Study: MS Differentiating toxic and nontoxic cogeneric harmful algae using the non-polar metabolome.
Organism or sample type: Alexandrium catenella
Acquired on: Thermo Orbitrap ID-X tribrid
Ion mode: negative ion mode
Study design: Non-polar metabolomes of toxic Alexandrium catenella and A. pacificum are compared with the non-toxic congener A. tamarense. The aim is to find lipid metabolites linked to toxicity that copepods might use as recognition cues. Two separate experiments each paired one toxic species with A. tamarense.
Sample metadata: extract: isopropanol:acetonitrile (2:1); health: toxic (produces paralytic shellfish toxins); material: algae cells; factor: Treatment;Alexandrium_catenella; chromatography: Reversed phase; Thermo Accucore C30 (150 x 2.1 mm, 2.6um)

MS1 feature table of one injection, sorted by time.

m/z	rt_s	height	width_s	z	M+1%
427.201	145	1.7e5	4	-	-
573.310	145	1.7e5	3	-	-
909.526	145	1.6e5	4	1	60
1008.606	145	1.5e5	5	-	-
311.169	145	1.5e5	3	-	-
863.517	145	1.4e5	3	-	-
449.328	145	1.4e5	3	-	-
895.489	145	1.4e5	7	-	-
815.472	145	1.2e5	2	-	-
473.307	145	1.2e5	4	-	-
777.483	145	1.1e5	3	-	-
1850.847	145	9.3e4	6	-	-
481.333	145	4.1e5	3	-	-
897.504	145	2.8e5	4	1	70
829.524	145	2.7e5	4	-	-
433.333	145	2.0e5	4	-	-
767.440	145	1.7e5	3	-	-
1030.638	145	1.6e5	3	2	122
807.452	145	1.6e5	3	1	42
369.301	145	1.5e5	3	-	-
781.478	145	1.5e5	4	-	-
856.580	145	1.1e5	5	-	-
455.192	145	1.0e5	4	-	-
698.467	145	8.8e4	3	-	-
473.328	145	8.3e4	3	-	-
351.008	145	8.0e4	48	-	-
590.369	146	3.6e5	2	-	-
542.363	146	3.3e5	3	-	-
812.516	146	2.9e5	3	-	-
156.981	146	2.3e5	6	-	-
812.403	146	2.0e5	2	-	-
869.575	146	1.6e5	6	1	81
837.548	146	1.5e5	6	1	43
1054.524	146	1.4e5	9	-	-
527.339	146	1.4e5	3	-	-
435.279	146	1.4e5	4	-	-
613.395	146	1.2e5	9	-	-
376.271	146	1.1e5	6	-	-
993.595	146	1.1e5	3	-	-
853.544	146	1.0e5	5	-	-
1047.554	146	9.7e4	4	-	-
941.490	146	7.7e4	4	-	-
377.268	146	4.1e5	6	1	21
655.159	146	2.5e5	3	1	39
693.548	146	2.4e5	3	-	-
682.436	146	2.1e5	3	1	62
1251.825	146	1.7e5	2	1	82
883.591	146	1.7e5	3	-	-
863.436	146	1.3e5	11	-	-
981.177	146	1.1e5	2	-	-
1009.609	146	1.1e5	3	-	-
487.020	146	1.1e5	8	-	-
750.410	146	9.6e4	3	-	-
506.386	146	9.4e4	3	-	-
846.475	146	8.8e4	8	-	-
975.582	146	8.7e4	4	-	-
853.579	146	8.2e4	3	-	-
519.027	146	8.0e4	12	-	-
665.406	147	2.9e5	6	1	54
313.079	147	2.4e5	2	-	-
1297.624	147	2.3e5	3	1	88
811.508	147	2.3e5	5	-	-
827.517	147	2.2e5	5	1	56
1728.039	147	2.2e5	4	-	-
972.583	147	2.1e5	3	1	72
618.364	147	2.0e5	4	-	-
666.368	147	1.5e5	3	-	-
641.427	147	1.3e5	2	-	-
621.377	147	1.1e5	3	-	-
826.533	147	9.5e4	4	1	67
890.455	147	9.3e4	8	-	-
1022.574	147	3.7e5	3	1	31
892.580	147	3.6e5	16	1	56
908.575	147	2.7e5	11	1	58
746.470	147	2.6e5	3	1	55
755.381	147	2.0e5	4	1	33
438.267	147	1.9e5	7	-	-
937.606	147	1.3e5	3	-	-
449.270	147	1.0e5	3	-	-
810.574	147	9.9e4	4	-	-
509.422	147	9.8e4	9	-	-
194.989	147	8.9e4	12	-	-
970.627	148	1.8e5	4	1	82
868.522	148	1.6e5	4	1	61
909.611	148	1.4e5	2	-	-
867.559	148	1.3e5	7	1	68
1071.550	148	1.1e5	3	1	82
653.427	148	8.7e4	5	-	-
835.521	148	7.8e4	8	-	-
710.425	149	1.8e5	4	-	-
441.203	149	1.7e5	3	-	-
877.499	149	1.6e5	4	-	-
695.453	149	1.6e5	4	1	66
665.355	149	1.2e5	9	-	-
703.443	149	1.1e5	15	-	-
402.271	149	9.5e4	3	-	-
399.009	149	7.8e4	3	-	-
905.579	149	3.5e5	3	1	53
405.268	149	1.8e5	4	-	-
929.359	149	1.3e5	3	1	54
